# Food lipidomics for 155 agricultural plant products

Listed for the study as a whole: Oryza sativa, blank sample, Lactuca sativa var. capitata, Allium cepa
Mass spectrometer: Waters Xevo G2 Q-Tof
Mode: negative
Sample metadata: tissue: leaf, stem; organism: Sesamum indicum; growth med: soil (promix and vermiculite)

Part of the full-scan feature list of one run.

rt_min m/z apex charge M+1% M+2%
11.52 138.018 1.9e2 - - -
11.53 109.041 5.4e2 - - -
11.53 101.936 3.1e2 - - -
11.53 144.883 2.8e2 - - -
11.53 195.809 3.1e2 - - -
11.53 146.879 1.9e2 - - -
11.54 134.893 1.8e2 - - -
11.55 693.453 2.2e2 - - -
11.55 939.533 1.3e2 - - -
11.55 299.203 6.4e2 - - -
11.55 123.053 3.1e2 - - -
11.55 695.460 2.6e2 - - -
11.56 106.042 2.1e2 - - -
11.56 107.026 1.9e2 - - -
11.57 671.473 2.9e2 - - -
11.57 123.056 1.5e2 - - -
11.57 148.053 1.4e2 - - -
11.57 951.501 1.1e2 - - -
11.58 144.879 4.7e2 - - -
11.58 324.715 1.8e2 - - -
11.58 187.941 3.5e2 - - -
11.58 319.223 3.0e2 - - -
11.58 119.949 1.5e2 - - -
11.59 162.896 1.6e2 - - -
11.59 939.550 1.2e2 - - -
11.60 322.716 3.5e2 - - -
11.60 221.838 2.3e2 - - -
11.60 199.806 2.2e2 - - -
11.60 145.930 1.5e2 - - -
11.60 697.478 1.7e2 - - -
11.61 197.806 4.6e2 - - -
11.62 160.891 1.4e2 - - -
11.62 937.542 1.9e2 - - -
11.63 109.038 4.7e2 - - -
11.64 142.883 2.7e2 - - -
11.65 102.932 1.4e2 - - -
11.65 279.912 1.2e2 - - -
11.66 199.801 3.6e2 - - -
11.66 243.900 3.3e2 - - -
11.66 123.056 3.1e2 - - -
11.66 257.824 1.4e2 - - -
11.66 299.201 5.6e2 - - -
11.66 221.846 1.6e2 - - -
11.68 695.461 2.1e2 - - -
11.68 142.877 1.9e2 - - -
11.68 200.858 1.2e2 - - -
11.68 322.714 4.8e2 - - -
11.68 144.879 4.4e2 - - -
11.69 136.050 5.5e2 - - -
11.69 318.718 2.7e2 - - -
11.69 119.944 2.5e2 - - -
11.69 255.825 2.2e2 - - -
11.70 182.839 3.0e2 - - -
11.70 148.053 1.8e2 - - -
11.70 485.284 1.8e2 - - -
11.70 187.945 3.1e2 - - -
11.70 939.536 1.8e2 - - -
11.71 671.457 3.6e2 - - -
11.71 142.881 3.4e2 - - -
11.71 324.714 2.3e2 - - -
11.71 938.530 1.6e2 - - -
11.71 130.038 1.2e2 - - -
11.72 697.487 1.5e2 - - -
11.72 695.469 3.0e2 - - -
11.72 101.936 2.3e2 - - -
11.72 195.808 2.2e2 - - -
11.72 102.932 1.7e2 - - -
11.73 320.719 4.6e2 - - -
11.73 937.533 2.4e2 - - -
11.73 159.976 2.0e2 - - -
11.75 199.805 1.8e2 - - -
11.75 195.815 2.7e2 - - -
11.75 106.044 2.6e2 - - -
11.75 119.946 1.7e2 - - -
11.75 485.280 1.5e2 - - -
11.76 671.468 3.4e2 - - -
11.77 191.017 1.8e2 - - -
11.77 107.021 1.7e2 - - -
11.78 221.843 1.7e2 - - -
11.78 142.882 2.8e2 - - -
11.80 197.811 5.2e2 - - -
11.81 134.038 2.7e2 - - -
11.81 201.954 2.1e2 - - -
11.81 146.877 2.0e2 - - -
11.81 221.848 1.8e2 - - -
11.81 199.806 2.0e2 - - -
11.81 191.023 1.5e2 - - -
11.81 293.177 1.5e2 - - -
11.82 494.110 3.7e2 - - -
11.82 195.812 3.0e2 - - -
11.82 197.807 2.8e2 - - -
11.82 318.721 2.3e2 - - -
11.82 299.202 4.7e2 1 18 -
11.83 322.717 3.4e2 - - -
11.83 671.459 2.1e2 - - -
11.83 137.032 1.8e2 - - -
11.83 695.477 1.6e2 - - -
11.84 261.891 1.8e2 - - -
11.84 145.053 1.2e2 - - -
11.85 142.885 3.1e2 - - -
11.86 299.198 6.5e2 - - -
11.86 148.052 1.4e2 - - -
11.86 197.810 3.5e2 - - -
11.86 324.708 2.4e2 - - -
11.86 669.450 3.2e2 - - -
11.86 485.277 2.2e2 - - -
11.86 137.029 1.8e2 - - -
11.87 219.850 3.2e2 - - -
11.87 142.881 3.4e2 - - -
11.88 320.725 4.0e2 - - -
11.89 101.935 2.2e2 - - -
11.89 377.280 1.1e2 - - -
11.89 672.469 1.1e2 - - -
11.89 107.025 1.8e2 - - -
11.89 151.053 2.5e2 - - -
11.89 243.948 1.8e2 - - -
11.89 136.889 1.2e2 - - -
11.90 320.716 4.6e2 - - -
11.90 219.847 2.5e2 - - -
11.90 106.042 1.7e2 - - -
11.90 322.712 3.3e2 - - -
11.91 123.062 2.2e2 - - -
11.91 171.064 1.4e2 - - -
11.91 695.466 2.0e2 - - -
11.92 158.978 6.3e2 - - -
11.93 219.849 4.8e2 - - -
11.93 195.809 3.1e2 - - -
11.93 697.478 2.4e2 - - -
11.93 109.043 3.9e2 - - -
11.93 221.845 1.7e2 - - -
11.93 159.980 1.7e2 - - -
11.94 671.471 4.2e2 - - -
11.94 693.447 2.7e2 - - -
11.94 257.816 1.4e2 - - -
11.95 137.032 1.2e2 - - -
11.95 669.457 2.8e2 - - -
11.95 697.490 1.4e2 - - -
11.96 146.968 3.9e2 - - -
11.96 324.713 2.3e2 - - -
11.96 300.209 1.7e2 - - -
11.96 320.717 2.8e2 - - -
11.96 134.035 1.9e2 - - -
11.96 133.016 1.3e2 - - -
11.97 195.814 3.4e2 - - -
11.97 159.975 2.6e2 - - -
11.97 160.891 1.6e2 - - -
11.98 299.206 4.8e2 - - -
11.98 106.042 2.3e2 - - -
11.98 695.463 2.0e2 - - -
11.98 123.056 3.4e2 - - -
11.98 697.478 2.5e2 - - -
11.99 101.934 1.7e2 - - -
11.99 322.711 2.9e2 - - -
11.99 187.943 1.7e2 - - -
12.00 157.930 2.4e2 - - -
12.01 318.718 2.0e2 - - -
12.01 320.715 2.8e2 - - -
12.01 695.470 2.4e2 - - -
12.01 101.937 2.3e2 - - -
12.02 243.901 1.9e2 - - -
12.03 142.881 2.2e2 - - -
12.04 282.913 1.1e2 - - -
12.04 322.716 5.3e2 - - -
12.05 319.223 2.9e2 - - -
12.05 199.805 1.5e2 - - -
12.05 693.447 3.3e2 - - -
12.05 159.980 1.7e2 - - -
12.06 299.204 5.7e2 - - -
12.06 261.897 1.6e2 - - -
12.06 219.853 3.7e2 - - -
12.06 672.480 1.9e2 - - -
12.06 119.950 1.4e2 - - -
12.06 221.840 2.5e2 - - -
12.06 121.035 1.7e2 - - -
12.07 144.882 4.9e2 - - -
12.07 122.040 1.3e2 - - -
12.07 124.049 1.2e2 - - -
12.07 322.719 5.6e2 - - -
12.07 195.811 2.6e2 - - -
12.08 197.805 2.7e2 - - -
12.08 144.925 1.3e2 - - -
12.08 137.010 1.9e2 - - -
12.08 137.039 1.9e2 - - -
12.08 344.183 1.2e2 - - -
12.09 146.968 3.5e2 - - -
12.09 109.045 3.3e2 - - -
12.09 320.721 2.8e2 - - -
12.09 697.477 1.7e2 - - -
12.10 261.892 1.8e2 - - -
12.10 377.277 1.3e2 - - -
12.11 197.811 3.3e2 - - -
12.11 134.039 2.2e2 - - -
12.11 191.017 1.7e2 - - -
12.11 112.996 1.9e2 - - -
12.12 219.848 4.3e2 - - -
12.14 938.523 2.2e2 - - -
12.14 221.839 1.8e2 - - -
12.14 324.714 1.2e2 - - -
12.14 299.206 7.0e2 - - -
12.14 160.893 1.2e2 - - -
12.14 162.897 1.2e2 - - -
12.15 146.963 3.5e2 - - -
12.15 146.878 1.1e2 - - -
12.16 485.279 4.0e2 - - -
12.16 123.056 1.9e2 - - -
12.17 219.844 3.8e2 - - -
12.18 142.883 2.6e2 - - -
12.18 100.937 6.5e2 - - -
12.18 349.205 1.3e2 - - -
12.19 146.968 4.1e2 - - -
12.19 261.895 2.6e2 - - -
12.19 101.934 2.3e2 - - -
12.19 322.716 3.8e2 - - -
12.19 195.813 1.5e2 - - -
12.20 137.027 2.5e2 - - -
12.20 671.464 3.7e2 - - -
12.20 255.824 2.3e2 - - -
12.20 324.713 1.8e2 - - -
12.20 265.151 1.5e2 - - -
12.20 320.712 2.9e2 - - -
12.20 485.288 2.3e2 - - -
12.20 130.044 1.5e2 - - -
12.21 123.056 2.3e2 - - -
12.21 106.043 3.2e2 - - -
12.21 134.036 1.3e2 - - -
12.22 122.035 1.3e2 - - -
12.22 221.842 3.7e2 - - -
12.22 697.475 1.6e2 - - -
12.23 299.202 4.8e2 - - -
12.24 221.848 1.5e2 - - -
12.24 127.049 5.5e2 - - -
12.24 146.969 3.6e2 - - -
12.24 142.883 3.2e2 - - -
12.24 139.007 1.8e2 - - -
12.25 109.043 4.4e2 - - -
12.25 672.466 1.2e2 - - -
12.26 159.978 2.0e2 - - -
12.27 695.456 1.5e2 - - -
12.28 324.730 2.9e2 - - -
12.28 119.949 1.6e2 - - -
12.29 669.457 4.0e2 - - -
12.29 142.882 3.6e2 - - -
12.29 696.465 1.8e2 - - -
12.29 319.234 1.1e2 - - -
12.29 123.058 1.8e2 - - -
12.29 157.932 1.6e2 - - -
12.30 100.935 6.1e2 - - -
12.30 127.051 1.5e2 - - -
12.30 261.896 1.4e2 - - -
12.30 130.044 1.4e2 - - -
12.30 199.802 2.3e2 - - -
12.30 226.903 1.6e2 - - -
12.30 937.532 1.1e2 - - -
12.31 197.811 3.4e2 - - -
12.31 134.898 1.2e2 - - -
12.31 696.480 1.2e2 - - -
12.31 134.034 1.1e2 - - -
12.31 195.812 4.0e2 - - -
12.31 146.880 2.0e2 - - -
12.31 695.477 1.2e2 - - -
12.32 136.055 1.8e2 - - -
12.32 121.043 1.1e2 - - -
12.34 144.881 5.8e2 - - -
12.34 146.966 3.9e2 - - -
12.34 300.204 1.4e2 - - -
12.34 322.709 3.1e2 - - -
12.35 142.881 2.6e2 - - -
12.36 377.262 2.4e2 - - -
12.37 322.719 3.0e2 - - -
12.37 255.824 1.6e2 - - -
12.37 124.050 1.8e2 - - -
12.37 428.638 1.1e2 - - -
12.38 245.948 1.1e2 - - -
12.38 144.885 4.5e2 - - -
12.38 191.021 1.7e2 - - -
12.38 693.459 1.7e2 - - -
12.39 695.460 1.7e2 - - -
12.39 261.894 1.4e2 - - -
12.39 219.845 4.1e2 - - -
12.39 221.844 3.8e2 - - -
12.39 146.878 1.6e2 - - -
12.40 146.966 6.2e2 - - -
12.40 195.813 2.8e2 - - -
12.41 669.449 3.2e2 - - -
12.42 695.465 3.3e2 - - -
12.42 134.036 1.4e2 - - -
12.42 109.040 6.8e2 - - -
12.43 109.044 4.4e2 - - -
12.43 671.483 2.9e2 - - -
12.43 299.205 4.5e2 - - -
12.43 322.717 3.3e2 - - -
12.43 159.976 2.8e2 - - -
12.44 240.873 1.2e2 - - -
12.45 157.933 1.6e2 - - -
12.45 195.808 2.6e2 - - -
12.46 219.847 3.1e2 - - -
12.46 263.887 1.3e2 - - -
12.46 199.807 2.8e2 - - -
12.46 669.454 2.3e2 - - -
12.46 162.072 2.2e2 - - -
12.47 322.719 3.1e2 - - -
12.47 197.809 3.2e2 - - -
12.47 195.814 2.1e2 - - -
12.47 261.898 1.5e2 - - -
12.47 697.476 1.5e2 - - -
12.48 299.201 6.0e2 - - -
12.48 221.837 2.2e2 - - -
12.48 377.267 1.6e2 - - -
12.48 127.050 1.8e2 - - -
12.50 299.204 5.8e2 - - -
12.50 319.222 1.2e2 - - -
12.50 672.472 3.4e2 - - -
12.51 243.954 2.4e2 - - -
12.51 182.837 2.2e2 - - -
12.52 142.882 5.8e2 - - -
12.52 320.716 2.7e2 - - -
12.53 180.841 7.2e2 - - -
12.53 195.814 2.6e2 - - -
12.53 124.051 2.3e2 - - -
12.53 119.948 1.8e2 - - -
12.53 243.897 3.2e2 - - -
12.54 669.445 2.5e2 - - -
12.54 106.041 2.1e2 - - -
12.54 191.017 1.8e2 - - -
12.54 324.720 1.8e2 - - -
12.54 137.027 1.9e2 - - -
12.54 693.450 1.7e2 - - -
12.54 286.762 1.4e2 - - -
12.54 257.820 1.4e2 - - -
12.54 216.878 1.3e2 - - -
12.55 261.887 6.4e2 - - -
12.56 106.037 2.4e2 - - -
12.56 139.007 2.9e2 - - -
12.56 144.877 1.9e2 - - -
12.57 320.711 3.5e2 - - -
12.57 324.707 3.0e2 - - -
12.57 300.203 2.3e2 - - -
12.58 101.934 1.8e2 - - -
12.58 221.845 4.0e2 - - -
12.58 219.848 3.5e2 - - -
12.59 109.043 5.5e2 - - -
12.59 102.934 2.0e2 - - -
12.60 197.805 5.0e2 - - -
12.60 144.880 3.1e2 - - -
12.60 142.883 2.4e2 - - -
12.60 697.474 2.1e2 - - -
12.60 136.050 2.5e2 - - -
12.61 119.026 2.1e2 - - -
12.61 696.464 1.6e2 - - -
12.61 219.844 6.0e2 - - -
12.62 324.715 2.0e2 - - -
12.62 318.716 1.6e2 - - -
12.64 109.040 5.4e2 - - -
12.64 191.025 3.4e2 - - -
12.64 195.812 2.1e2 - - -
12.64 671.456 3.8e2 - - -
12.64 669.455 2.7e2 - - -
12.64 134.895 1.1e2 - - -
12.66 137.004 3.0e2 - - -
12.66 159.975 2.8e2 - - -
12.66 697.485 2.6e2 - - -
12.67 245.894 2.2e2 - - -
12.68 320.716 3.6e2 - - -
12.68 182.838 2.8e2 - - -
12.68 243.899 2.1e2 - - -
12.69 109.038 5.8e2 - - -
12.69 669.451 3.5e2 - - -
12.69 107.022 2.5e2 - - -
12.69 130.038 1.2e2 - - -
12.70 144.880 3.0e2 - - -
12.71 146.967 5.6e2 - - -
12.71 144.877 3.2e2 - - -
12.72 261.890 4.3e2 - - -
12.72 101.936 1.9e2 - - -
12.72 697.472 1.9e2 - - -
12.72 187.938 2.3e2 - - -
12.72 134.034 2.4e2 - - -
12.72 297.865 2.0e2 - - -
12.73 159.982 2.2e2 - - -
12.73 197.802 1.7e2 - - -
12.74 136.047 5.0e2 - - -
12.74 693.456 2.8e2 - - -
12.74 148.050 1.9e2 - - -
12.75 322.719 4.8e2 - - -
12.75 672.463 2.2e2 - - -
12.76 146.963 5.2e2 - - -
12.76 187.860 1.7e2 - - -
12.77 123.057 2.4e2 - - -
12.77 669.445 2.0e2 - - -
12.77 121.043 1.8e2 - - -
12.77 695.462 4.7e2 - - -
12.78 134.037 3.2e2 - - -
12.78 144.884 2.5e2 - - -
12.80 324.719 2.5e2 - - -
12.80 157.930 1.2e2 - - -
12.80 672.460 2.9e2 - - -
12.81 142.883 3.3e2 - - -
12.81 100.935 3.8e2 - - -
12.81 257.819 2.8e2 - - -
12.81 697.480 2.5e2 - - -
